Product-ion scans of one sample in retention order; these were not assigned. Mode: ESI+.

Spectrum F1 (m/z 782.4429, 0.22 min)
> 432.6924[51]
> 430.6968[41]
> 374.7357[45]
> 372.7395[48]
> 316.7740[32]
> 314.7786[45]
> 258.8171[44]
> 256.8197[100]
> 254.8226[82]
> 196.8640[33]

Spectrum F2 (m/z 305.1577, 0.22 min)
> 305.1566[100]
> 183.0175[7]
> 170.9562[11]
> 166.0085[5]
> 165.0063[10]
> 155.0195[7]
> 152.9448[8]
> 148.9352[8]
> 146.9958[7]

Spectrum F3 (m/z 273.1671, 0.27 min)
> 273.1669[100]
> 271.1464[3]

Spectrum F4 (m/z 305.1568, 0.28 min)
> 305.1561[100]
> 225.0087[8]
> 212.2360[14]
> 188.9653[38]
> 183.0160[8]
> 170.9550[39]
> 167.0034[17]
> 165.0061[31]
> 152.9442[58]
> 146.9950[23]

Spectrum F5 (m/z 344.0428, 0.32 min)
> 224.0362[100]
> 206.0697[46]
> 206.0254[69]
> 188.9657[48]
> 188.0583[49]
> 188.0148[50]
> 170.9553[84]
> 170.0486[48]
> 154.9416[40]
> 152.9446[91]

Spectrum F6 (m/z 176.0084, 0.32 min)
> 159.0068[38]
> 152.9865[10]
> 147.0056[14]
> 146.0065[100]

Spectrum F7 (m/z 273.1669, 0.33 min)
> 273.1664[100]
> 212.9993[8]
> 212.0438[17]
> 194.9906[31]
> 186.0086[9]
> 185.0052[30]
> 166.9949[45]
> 157.0103[23]
> 152.9865[7]
> 151.0002[46]

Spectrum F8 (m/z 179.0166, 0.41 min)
> 174.9846[15]
> 160.0097[6]
> 159.0064[100]
> 156.9701[7]
> 152.9308[7]

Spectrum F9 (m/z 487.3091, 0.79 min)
> 373.2722[12]
> 357.2684[5]
> 356.2660[26]
> 355.2639[100]
> 337.2546[5]
> 259.1699[4]
> 213.1659[5]
> 199.1490[5]
> 173.1318[4]
> 147.1163[4]

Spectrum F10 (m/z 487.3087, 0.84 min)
> 373.2737[11]
> 357.2716[4]
> 356.2658[24]
> 355.2633[100]
> 337.2541[6]
> 261.1849[4]
> 254.2018[4]
> 247.1702[4]
> 245.1544[8]
> 213.1621[9]

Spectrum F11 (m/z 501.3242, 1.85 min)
> 421.2336[10]
> 387.2854[16]
> 370.2822[42]
> 369.2786[100]
> 337.2469[17]
> 319.2441[18]
> 227.1425[12]
> 213.1628[10]
> 199.1514[9]
> 161.1296[9]

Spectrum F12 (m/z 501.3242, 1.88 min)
> 422.2399[6]
> 421.2370[11]
> 387.2903[11]
> 370.2804[29]
> 369.2795[100]
> 337.2522[9]
> 259.1672[6]
> 241.1931[5]
> 227.1448[10]
> 213.1637[8]

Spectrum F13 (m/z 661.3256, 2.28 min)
> 363.0782[37]
> 359.2153[8]
> 355.2183[13]
> 339.2126[13]
> 335.1359[7]
> 326.2006[8]
> 325.1974[100]
> 322.2738[13]
> 322.2448[16]
> 321.2384[85]

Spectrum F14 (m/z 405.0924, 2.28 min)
> 329.0849[4]
> 328.0809[21]
> 327.0784[100]
> 287.1577[11]
> 269.1404[10]
> 251.1328[4]
> 251.0469[6]
> 233.0357[12]
> 215.0246[4]
> 153.0690[9]

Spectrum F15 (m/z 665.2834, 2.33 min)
> 365.1445[4]
> 363.0720[3]
> 355.2157[4]
> 339.2134[17]
> 337.1063[5]
> 326.2019[18]
> 325.1989[100]
> 322.2374[3]
> 321.2384[10]
> 155.0688[4]

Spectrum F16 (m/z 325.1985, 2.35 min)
> 325.1968[100]
> 251.0475[70]
> 233.0352[87]
> 229.1018[15]
> 228.0927[36]
> 223.0751[17]
> 215.0243[49]
> 155.0659[17]
> 153.0690[97]
> 152.0617[87]

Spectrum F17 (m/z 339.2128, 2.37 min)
> 339.2168[47]
> 287.1527[77]
> 265.0607[39]
> 247.0506[67]
> 229.0423[35]
> 228.0911[50]
> 167.0845[43]
> 165.0690[60]
> 153.0669[36]
> 152.0619[100]

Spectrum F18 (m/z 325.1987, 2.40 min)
> 325.1987[100]
> 251.0470[56]
> 233.0355[60]
> 228.0933[22]
> 215.0263[42]
> 175.0121[11]
> 168.0556[13]
> 155.0679[20]
> 153.0688[70]
> 152.0618[60]

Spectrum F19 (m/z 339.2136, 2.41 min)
> 287.1528[95]
> 269.1427[48]
> 265.0599[40]
> 251.1328[46]
> 247.0524[45]
> 229.0398[29]
> 228.0925[52]
> 167.0851[29]
> 165.0702[39]
> 152.0611[100]

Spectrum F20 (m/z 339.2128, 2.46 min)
> 339.2162[35]
> 287.1516[100]
> 269.1414[68]
> 265.0598[35]
> 251.1322[49]
> 247.0527[86]
> 229.0411[34]
> 228.0914[29]
> 167.0845[31]
> 152.0621[82]

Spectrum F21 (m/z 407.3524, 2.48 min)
> 329.0843[3]
> 328.0814[22]
> 327.0782[100]
> 287.1525[9]
> 269.1435[4]
> 251.0470[5]
> 233.0353[13]
> 215.0241[3]
> 153.0683[8]
> 152.0611[4]

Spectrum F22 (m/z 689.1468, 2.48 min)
> 367.2439[8]
> 365.1382[12]
> 364.0800[21]
> 363.2888[12]
> 363.0760[100]
> 353.2270[9]
> 350.0609[11]
> 349.0596[61]
> 347.1255[8]
> 343.2232[6]

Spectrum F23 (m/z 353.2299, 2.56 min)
> 353.2335[30]
> 271.1747[32]
> 265.0633[26]
> 261.0676[41]
> 247.0518[39]
> 242.1078[34]
> 167.0834[32]
> 166.0760[100]
> 165.0675[47]
> 152.0619[37]

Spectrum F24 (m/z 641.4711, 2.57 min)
> 357.2328[6]
> 345.2367[16]
> 344.2241[15]
> 343.2220[100]
> 342.0959[6]
> 341.2076[6]
> 341.0941[24]
> 339.2192[6]
> 322.2711[4]
> 321.2387[4]

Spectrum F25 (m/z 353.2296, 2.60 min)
> 353.2280[85]
> 279.0785[45]
> 271.1776[39]
> 265.0625[58]
> 247.0508[60]
> 243.0555[37]
> 167.0838[44]
> 166.0764[100]
> 165.0704[92]
> 152.0615[75]

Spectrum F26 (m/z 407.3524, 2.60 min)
> 347.1553[12]
> 329.1511[11]
> 323.2437[9]
> 321.2293[12]
> 288.1564[16]
> 287.1527[100]
> 269.1398[48]
> 251.1307[24]
> 210.1121[6]
> 163.1479[6]

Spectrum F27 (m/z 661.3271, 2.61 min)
> 367.2485[25]
> 364.0791[24]
> 363.1932[8]
> 363.0760[71]
> 361.1827[7]
> 343.2205[22]
> 323.2589[15]
> 322.2468[21]
> 321.2401[100]
> 269.1399[7]

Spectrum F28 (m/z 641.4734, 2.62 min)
> 375.2408[6]
> 357.2317[7]
> 345.2373[20]
> 344.2263[18]
> 343.2222[100]
> 342.0989[7]
> 341.2098[7]
> 341.0947[30]
> 339.2182[8]
> 321.2422[4]

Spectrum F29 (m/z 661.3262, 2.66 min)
> 367.2464[39]
> 364.0799[16]
> 363.1962[8]
> 363.0763[69]
> 343.2221[19]
> 339.2266[7]
> 323.2548[15]
> 322.2438[20]
> 321.2400[100]
> 269.1377[6]

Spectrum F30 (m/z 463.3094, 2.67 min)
> 411.3242[14]
> 357.2378[8]
> 355.2152[15]
> 339.2236[23]
> 288.1583[19]
> 287.1521[100]
> 270.1445[12]
> 269.1418[56]
> 251.1337[18]
> 240.2333[10]

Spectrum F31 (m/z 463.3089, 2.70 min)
> 411.3202[12]
> 375.2394[7]
> 357.2299[7]
> 355.2155[10]
> 339.2285[9]
> 337.2097[11]
> 288.1557[13]
> 287.1521[100]
> 269.1428[49]
> 251.1298[27]

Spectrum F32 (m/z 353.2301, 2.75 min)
> 353.2317[100]
> 265.0603[31]
> 261.0662[16]
> 253.1664[20]
> 247.0549[21]
> 229.0394[15]
> 181.0969[24]
> 166.0771[63]
> 165.0689[63]
> 152.0597[28]

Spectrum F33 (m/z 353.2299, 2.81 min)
> 353.2315[100]
> 335.1659[39]
> 265.0622[25]
> 261.0677[31]
> 247.0512[68]
> 241.0977[25]
> 197.1172[26]
> 166.0763[62]
> 165.0701[53]
> 152.0614[66]

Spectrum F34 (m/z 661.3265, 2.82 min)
> 367.2452[15]
> 364.0790[10]
> 363.0755[49]
> 343.2231[2]
> 323.2480[4]
> 322.2431[18]
> 321.2401[100]

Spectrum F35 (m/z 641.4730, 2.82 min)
> 345.2316[3]
> 344.2252[14]
> 343.2223[69]
> 343.1012[3]
> 342.0969[22]
> 341.2072[3]
> 341.0934[100]
> 321.2400[3]

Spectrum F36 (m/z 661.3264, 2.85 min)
> 367.2453[11]
> 364.0799[9]
> 363.1953[2]
> 363.0756[60]
> 361.1744[4]
> 343.2227[6]
> 323.2541[9]
> 322.2438[21]
> 321.2396[100]
> 319.2288[2]

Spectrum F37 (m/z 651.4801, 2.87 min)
> 367.2462[7]
> 363.0740[12]
> 355.1081[29]
> 354.2311[25]
> 353.2298[100]
> 339.2122[7]
> 329.1693[9]
> 311.1489[7]
> 309.2017[6]
> 309.1293[6]

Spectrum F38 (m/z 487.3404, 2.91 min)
> 487.3404[100]
> 467.3328[4]
> 289.1850[9]
> 287.1534[6]
> 272.1807[6]
> 271.1730[15]
> 269.1449[4]
> 257.1467[5]
> 253.1638[9]
> 235.1557[5]

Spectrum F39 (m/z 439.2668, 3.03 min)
> 439.2669[100]
> 437.2074[6]
> 307.1873[24]
> 299.1353[5]
> 270.1381[11]
> 269.1355[80]
> 213.1854[15]
> 210.1853[5]
> 209.1886[8]
> 155.0687[13]

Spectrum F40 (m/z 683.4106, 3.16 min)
> 683.4125[77]
> 401.2237[12]
> 382.2625[24]
> 381.2607[100]
> 367.2460[24]
> 355.2596[12]
> 346.2440[14]
> 345.2372[54]
> 329.1607[25]
> 327.2316[12]

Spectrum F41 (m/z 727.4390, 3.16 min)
> 727.4443[29]
> 427.2868[7]
> 382.2656[9]
> 381.2610[29]
> 378.0912[12]
> 377.0914[100]
> 375.2515[8]
> 368.2492[11]
> 367.2459[30]
> 355.1134[18]

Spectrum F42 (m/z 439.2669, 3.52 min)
> 439.2660[100]
> 340.3217[2]
> 308.1912[13]
> 307.1856[52]
> 270.1403[6]
> 269.2108[6]
> 269.1357[40]
> 237.1054[3]
> 233.1102[5]
> 155.0681[7]

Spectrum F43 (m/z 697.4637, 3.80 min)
> 381.2614[9]
> 376.2799[10]
> 372.2197[19]
> 371.2180[84]
> 368.2496[8]
> 367.2438[18]
> 341.1789[7]
> 258.1507[12]
> 257.1492[100]
> 209.0749[8]

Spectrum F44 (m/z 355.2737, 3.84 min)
> 299.3517[52]
> 298.3452[76]
> 296.2932[57]
> 195.1713[82]
> 160.1320[71]
> 159.1169[53]
> 157.0977[52]
> 153.0503[47]
> 145.1020[100]

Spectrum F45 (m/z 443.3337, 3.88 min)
> 443.3351[100]
> 383.1433[7]
> 287.1543[21]
> 270.2126[11]
> 269.2108[30]
> 269.1457[13]
> 251.1332[7]
> 237.1104[4]
> 181.1559[4]
> 163.1477[6]

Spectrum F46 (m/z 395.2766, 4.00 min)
> 395.2792[100]
> 393.2951[13]
> 393.2571[6]
> 266.2455[7]
> 265.2547[5]
> 247.2408[11]
> 209.0786[6]
> 197.1153[8]
> 163.1487[6]
> 161.0886[5]

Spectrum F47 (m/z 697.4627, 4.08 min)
> 381.2634[2]
> 376.2816[7]
> 372.2198[20]
> 371.2166[100]
> 258.1516[12]
> 257.1485[94]
> 159.0388[7]

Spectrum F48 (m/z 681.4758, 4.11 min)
> 435.2512[17]
> 381.2580[26]
> 374.2783[8]
> 373.2733[27]
> 357.2733[7]
> 356.2673[27]
> 355.2628[100]
> 323.1466[12]
> 309.1317[7]
> 213.1642[8]

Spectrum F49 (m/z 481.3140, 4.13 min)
> 481.3138[100]
> 479.3004[10]
> 349.2347[15]
> 325.2042[6]
> 324.3270[5]
> 322.3082[4]
> 270.1404[9]
> 269.1357[53]
> 177.1624[6]
> 155.0695[9]

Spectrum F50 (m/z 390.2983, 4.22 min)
> 390.2990[100]
> 361.2006[11]
> 355.2604[6]
> 343.1965[15]
> 185.1518[5]
> 178.1185[8]
> 163.1461[6]
> 149.1280[9]
> 149.0622[5]
> 149.0248[6]

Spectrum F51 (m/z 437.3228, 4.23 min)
> 437.3246[100]
> 435.3082[8]
> 435.2817[4]
> 323.2544[11]
> 267.1549[4]
> 253.1394[4]
> 181.0805[4]
> 163.0748[4]
> 155.0718[5]
> 147.1161[5]

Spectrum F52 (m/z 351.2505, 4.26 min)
> 351.2516[100]
> 349.2759[8]
> 209.0791[3]

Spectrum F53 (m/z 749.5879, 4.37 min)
> 411.2973[3]
> 410.2962[19]
> 409.2937[100]
> 396.2795[10]
> 395.2772[39]
> 390.3009[4]
> 381.2418[3]
> 364.2904[11]
> 363.2865[42]
> 221.1744[3]

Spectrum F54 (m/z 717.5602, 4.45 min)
> 378.2695[8]
> 377.2669[39]
> 365.2924[3]
> 364.2911[22]
> 363.2866[100]
> 363.2541[36]

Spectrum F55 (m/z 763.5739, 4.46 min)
> 424.3119[4]
> 423.3085[11]
> 410.2971[26]
> 409.2933[100]
> 396.2821[3]
> 395.2781[22]
> 390.2968[4]
> 377.2664[3]
> 363.2862[4]
> 250.1781[3]

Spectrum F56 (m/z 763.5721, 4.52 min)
> 423.3093[9]
> 411.2983[4]
> 410.2961[22]
> 409.2925[100]
> 396.2788[3]
> 395.2770[15]
> 391.2981[5]
> 390.2975[12]
> 377.2675[3]
> 363.2890[7]

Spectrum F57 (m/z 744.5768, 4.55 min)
> 409.2931[33]
> 406.3210[5]
> 405.3159[25]
> 404.3139[100]
> 392.3031[4]
> 391.2993[16]
> 390.2979[56]
> 364.2896[8]
> 363.2864[34]
> 287.1525[12]

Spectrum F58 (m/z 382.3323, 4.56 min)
> 329.2023[8]
> 311.1642[6]
> 223.1044[5]
> 209.0750[9]
> 188.1635[21]
> 179.1050[9]
> 171.1544[14]
> 170.1545[100]
> 154.1286[9]
> 153.1272[69]

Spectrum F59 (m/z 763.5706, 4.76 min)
> 463.3040[5]
> 423.3071[9]
> 410.2961[21]
> 409.2926[100]
> 393.2888[8]
> 392.2855[36]
> 391.2826[41]
> 377.3025[11]
> 250.1780[9]
> 221.1769[6]

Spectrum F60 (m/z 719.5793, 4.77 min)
> 716.4782[5]
> 463.2982[7]
> 379.3049[4]
> 378.3052[22]
> 377.3029[100]
> 366.3102[10]
> 365.3029[38]
> 363.2513[8]
> 353.1511[4]
> 349.3292[9]

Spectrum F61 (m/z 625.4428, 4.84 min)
> 625.4442[100]
> 623.0304[24]
> 622.0288[81]
> 558.0149[4]
> 540.0049[11]
> 477.9892[4]
> 475.9943[3]
> 431.2761[8]
> 414.2706[20]
> 413.2659[81]

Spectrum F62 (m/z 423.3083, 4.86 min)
> 423.3107[100]
> 421.2923[10]
> 266.2583[8]
> 265.2549[19]
> 247.2426[19]
> 237.1097[7]
> 197.1111[8]
> 163.1462[8]
> 153.1267[7]
> 149.1333[10]

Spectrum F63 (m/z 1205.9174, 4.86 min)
> 568.4440[2]
> 567.4413[6]
> 374.2773[4]
> 373.2735[16]
> 357.2701[3]
> 356.2666[26]
> 355.2633[100]
> 337.2530[3]

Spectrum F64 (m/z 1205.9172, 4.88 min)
> 568.4455[2]
> 567.4407[5]
> 374.2775[4]
> 373.2738[15]
> 357.2706[3]
> 356.2667[26]
> 355.2633[100]
> 337.2530[4]

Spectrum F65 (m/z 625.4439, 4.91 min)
> 625.4432[100]
> 623.0300[20]
> 622.0296[73]
> 558.0178[3]
> 540.0049[10]
> 477.9907[4]
> 431.2765[6]
> 415.2732[4]
> 414.2688[24]
> 413.2659[76]

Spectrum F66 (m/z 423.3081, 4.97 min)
> 423.3088[100]
> 421.2165[5]
> 283.2639[5]
> 266.2596[4]
> 265.2513[6]
> 247.2406[13]
> 197.1169[4]
> 177.1607[5]
> 153.1264[4]
> 149.1304[4]

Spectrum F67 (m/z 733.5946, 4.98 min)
> 392.2843[9]
> 391.2817[36]
> 378.3052[2]
> 377.3022[7]
> 367.3096[3]
> 366.3052[21]
> 365.3027[100]
> 364.2900[2]
> 364.2543[5]
> 363.2519[20]

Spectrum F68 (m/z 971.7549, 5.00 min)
> 567.4414[2]
> 374.2775[4]
> 373.2739[13]
> 357.2699[4]
> 356.2665[26]
> 355.2634[100]
> 337.2528[4]
> 245.1539[2]

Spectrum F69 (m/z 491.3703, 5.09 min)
> 491.3707[100]
> 489.3614[6]
> 488.3629[4]
> 323.2566[7]
> 322.2434[14]
> 321.2396[36]
> 278.1707[5]
> 220.1336[3]
> 211.1292[4]
> 179.0690[3]

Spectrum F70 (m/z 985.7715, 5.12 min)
> 567.4426[2]
> 374.2766[4]
> 373.2736[14]
> 357.2700[3]
> 356.2663[27]
> 355.2632[100]
> 337.2531[4]
> 245.1533[3]

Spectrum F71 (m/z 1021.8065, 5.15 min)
> 567.4421[3]
> 374.2776[5]
> 373.2738[18]
> 357.2690[3]
> 356.2667[26]
> 355.2631[100]
> 337.2521[4]

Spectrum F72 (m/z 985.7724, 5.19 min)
> 608.4399[3]
> 607.4349[8]
> 374.2780[4]
> 373.2744[13]
> 357.2711[4]
> 356.2670[27]
> 355.2637[100]
> 337.2520[4]
> 245.1537[2]
> 153.1270[2]

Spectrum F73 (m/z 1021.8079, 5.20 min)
> 641.4647[10]
> 641.4190[4]
> 640.4631[40]
> 639.4597[100]
> 625.4464[3]
> 429.3333[6]
> 413.2661[8]
> 389.3411[6]
> 356.2624[5]
> 355.2631[12]

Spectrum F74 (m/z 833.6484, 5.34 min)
> 455.2757[2]
> 453.3456[4]
> 452.3430[26]
> 451.3394[100]
> 432.3434[2]
> 430.3377[7]
> 429.3342[28]
> 405.2990[5]

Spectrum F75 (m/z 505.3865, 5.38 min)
> 505.3835[100]
> 503.3657[23]
> 502.3846[7]
> 445.3629[6]
> 323.2581[7]
> 322.2425[11]
> 321.2405[38]
> 225.1439[10]
> 163.1466[8]
> 149.1301[7]

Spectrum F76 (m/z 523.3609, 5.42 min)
> 523.3607[100]
> 521.3834[13]
> 520.4044[8]
> 392.2870[6]
> 391.2811[15]
> 363.2491[9]
> 353.2313[23]
> 350.2380[4]
> 349.2340[21]
> 269.1350[17]

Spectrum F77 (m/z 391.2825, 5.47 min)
> 391.2823[100]
> 335.1808[6]
> 312.3261[6]
> 225.0417[5]
> 223.0632[7]
> 149.0237[26]

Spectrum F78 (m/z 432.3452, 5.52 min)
> 432.3466[100]
> 397.3111[36]
> 356.2672[14]
> 355.2647[51]
> 245.1548[19]
> 227.1792[15]
> 220.1691[16]
> 213.1633[17]
> 167.1438[15]
> 159.1179[15]

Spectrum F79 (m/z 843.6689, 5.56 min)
> 477.3202[6]
> 452.3435[5]
> 451.3394[32]
> 449.3509[4]
> 448.3484[29]
> 447.3450[100]
> 446.3615[11]
> 420.3157[3]
> 419.3132[13]

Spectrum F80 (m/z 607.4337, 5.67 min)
> 607.4332[100]
> 605.4274[4]
> 455.4393[5]
> 454.4371[17]
> 437.4258[6]
> 436.4271[17]
> 396.2596[13]
> 395.2556[42]
> 283.2739[21]
> 212.2010[18]

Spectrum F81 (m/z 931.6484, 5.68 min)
> 537.3765[7]
> 520.3700[8]
> 519.3644[14]
> 507.3985[16]
> 507.3584[8]
> 506.3542[29]
> 505.3507[100]
> 503.3691[9]
> 451.3396[20]
> 369.2781[13]

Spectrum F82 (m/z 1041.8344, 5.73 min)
> 533.3818[12]
> 387.2885[14]
> 370.2835[25]
> 369.2784[100]
> 355.2625[24]
> 337.2521[8]
> 230.2098[10]
> 213.1842[9]
> 212.2010[28]
> 195.1734[32]

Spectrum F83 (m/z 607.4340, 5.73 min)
> 607.4337[100]
> 605.4081[8]
> 455.4395[5]
> 454.4361[26]
> 437.4245[8]
> 436.4264[22]
> 396.2592[13]
> 395.2556[44]
> 283.2746[26]
> 212.2007[27]

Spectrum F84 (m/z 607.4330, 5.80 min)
> 607.4331[100]
> 455.4397[5]
> 454.4369[20]
> 437.4216[6]
> 436.4267[18]
> 396.2584[11]
> 395.2554[43]
> 284.2771[4]
> 283.2742[23]
> 212.2005[24]

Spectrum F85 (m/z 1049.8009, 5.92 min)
> 610.4506[3]
> 609.4494[5]
> 606.4053[5]
> 605.4038[16]
> 591.3866[5]
> 551.3918[5]
> 466.3569[25]
> 465.3563[100]
> 256.2372[3]
> 153.1274[3]

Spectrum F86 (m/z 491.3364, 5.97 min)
> 491.3370[100]
> 489.3508[14]
> 488.3635[18]
> 335.2198[7]
> 321.2441[9]
> 251.2021[12]
> 249.1091[8]
> 197.0781[7]
> 195.1715[8]
> 153.1277[6]

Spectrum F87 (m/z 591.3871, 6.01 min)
> 591.3900[100]
> 589.4288[6]
> 463.3040[16]
> 380.2148[8]
> 379.2097[32]
> 349.2364[14]
> 270.1396[12]
> 269.1358[72]
> 265.1416[44]
> 155.0666[6]

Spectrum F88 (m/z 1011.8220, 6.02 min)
> 425.3617[4]
> 389.3394[5]
> 359.2866[4]
> 358.2820[26]
> 357.2782[100]
> 214.1889[6]
> 213.1844[45]
> 196.1768[10]
> 195.1737[78]
> 177.1635[28]

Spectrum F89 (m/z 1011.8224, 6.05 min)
> 425.3618[5]
> 389.3414[5]
> 358.2828[29]
> 357.2787[100]
> 214.1872[5]
> 213.1844[37]
> 196.1772[9]
> 195.1739[71]
> 178.1662[4]
> 177.1633[26]

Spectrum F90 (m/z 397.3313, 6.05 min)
> 335.2935[10]
> 300.0603[14]
> 299.0608[49]
> 283.0325[8]
> 281.0503[17]
> 205.0780[16]
> 195.1720[11]
> 185.1534[33]
> 154.1305[7]
> 153.1259[100]

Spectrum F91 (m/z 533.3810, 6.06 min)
> 533.3813[100]
> 531.3877[19]
> 392.2860[2]
> 391.2812[13]
> 378.2697[4]
> 377.2663[15]
> 349.2305[3]
> 322.2079[3]
> 321.2039[17]
> 197.1172[2]

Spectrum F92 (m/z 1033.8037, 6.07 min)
> 611.4563[7]
> 610.4518[39]
> 609.4483[100]
> 449.3508[3]
> 448.3486[15]
> 447.3448[60]
> 435.3824[9]
> 417.3714[6]
> 397.2697[9]
> 195.1733[3]

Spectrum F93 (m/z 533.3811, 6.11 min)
> 533.3840[100]
> 531.3861[67]
> 499.4513[12]
> 419.3117[17]
> 349.2344[8]
> 321.2065[15]
> 307.1899[11]
> 295.2832[7]
> 294.2794[11]
> 163.1469[15]

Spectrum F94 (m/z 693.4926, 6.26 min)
> 693.4910[100]

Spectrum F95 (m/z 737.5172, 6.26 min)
> 737.5167[100]
> 667.4958[1]
> 330.1572[1]
> 329.1568[5]
> 327.1392[1]
> 325.1647[1]
> 239.1984[1]
> 195.1787[1]
> 183.0607[2]
> 181.1570[1]

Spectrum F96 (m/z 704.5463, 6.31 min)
> 701.4973[20]
> 398.3139[25]
> 397.3107[100]
> 369.2788[13]
> 356.2686[10]
> 355.2653[30]
> 337.2523[22]
> 319.2412[10]
> 295.1135[11]
> 245.1544[15]

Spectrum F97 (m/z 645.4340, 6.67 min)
> 645.4343[100]
> 452.2704[8]
> 451.2664[28]
> 407.2323[3]
> 406.2286[23]
> 405.2253[92]
> 379.2367[4]
> 378.2330[21]
> 377.2303[97]
> 152.0696[3]

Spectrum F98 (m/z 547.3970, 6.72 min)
> 547.3973[100]
> 545.4735[3]
> 545.4007[5]
> 544.4702[4]
> 391.2805[5]
> 378.2693[2]
> 377.2659[8]
> 349.2350[2]
> 336.2214[5]
> 335.2202[26]

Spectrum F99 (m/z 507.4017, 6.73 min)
> 507.4019[100]
> 504.4204[4]
> 315.3081[8]
> 314.3059[41]
> 300.2904[4]
> 297.2966[8]
> 296.2946[39]
> 294.2780[6]
> 279.1934[19]
> 212.1984[4]

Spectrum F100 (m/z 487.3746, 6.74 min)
> 487.3721[100]
> 445.3231[2]
> 408.4224[2]
> 276.2040[4]
> 275.1975[17]
> 237.2193[2]
> 235.1666[2]
> 219.2087[2]
> 167.1411[2]
> 163.1488[2]

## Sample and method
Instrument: maXis
Run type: standard
Method: LC-MS/MS, maXis Q-ToF, positive mode
Material: synthetic acyl ester mixture with fatty acid C13:1
Study: Synthetic mixtures of acyl esters
Repository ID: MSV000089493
